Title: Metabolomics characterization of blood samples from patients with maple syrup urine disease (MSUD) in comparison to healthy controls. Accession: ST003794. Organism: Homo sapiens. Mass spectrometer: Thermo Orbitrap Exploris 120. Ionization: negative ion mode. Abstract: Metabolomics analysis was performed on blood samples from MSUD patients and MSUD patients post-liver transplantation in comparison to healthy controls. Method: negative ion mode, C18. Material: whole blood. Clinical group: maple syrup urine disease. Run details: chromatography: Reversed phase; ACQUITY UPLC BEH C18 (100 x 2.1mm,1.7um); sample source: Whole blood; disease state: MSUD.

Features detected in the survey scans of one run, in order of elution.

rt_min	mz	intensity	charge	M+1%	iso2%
0.56	450.8775	7.3e4	-	-	-
0.56	494.8650	7.0e4	-	-	-
0.56	311.1462	6.4e4	-	-	-
0.57	104.0353	4.7e5	-	-	-
0.57	112.8961	3.3e5	-	-	-
0.57	209.0043	3.1e5	-	-	-
0.57	199.0588	3.0e5	-	-	-
0.57	259.0225	2.5e5	-	-	-
0.57	286.9340	2.5e5	-	-	-
0.57	443.9156	2.0e5	-	-	-
0.57	338.1459	1.9e5	-	-	-
0.57	384.9591	1.8e5	-	-	-
0.57	185.0431	1.6e5	-	-	-
0.57	306.8533	1.6e5	-	-	-
0.57	101.9338	1.5e5	-	-	-
0.57	314.9058	1.5e5	-	-	-
0.57	184.8316	1.5e5	-	-	-
0.57	305.1051	1.4e5	-	-	-
0.57	290.8794	1.4e5	-	-	-
0.57	175.0143	1.4e5	-	-	-
0.57	276.0773	1.4e5	-	-	-
0.57	396.9269	1.4e5	-	-	-
0.57	364.8118	1.4e5	-	-	-
0.57	380.9139	1.2e5	-	-	-
0.57	164.9571	1.2e5	-	-	-
0.57	376.8399	1.2e5	-	-	-
0.57	274.9053	1.2e5	-	-	-
0.57	325.1619	1.1e5	-	-	-
0.57	361.1252	1.1e5	-	-	-
0.57	484.8362	1.1e5	-	-	-
0.57	159.9923	9.9e4	-	-	-
0.57	181.0603	9.9e4	-	-	-
0.57	240.7931	9.8e4	-	-	-
0.57	302.7461	9.5e4	-	-	-
0.57	281.9788	9.4e4	-	-	-
0.57	190.9883	9.3e4	-	-	-
0.57	346.8406	9.1e4	-	-	-
0.57	298.9319	8.7e4	-	-	-
0.57	442.9169	8.4e4	-	-	-
0.57	330.6998	8.2e4	-	-	-
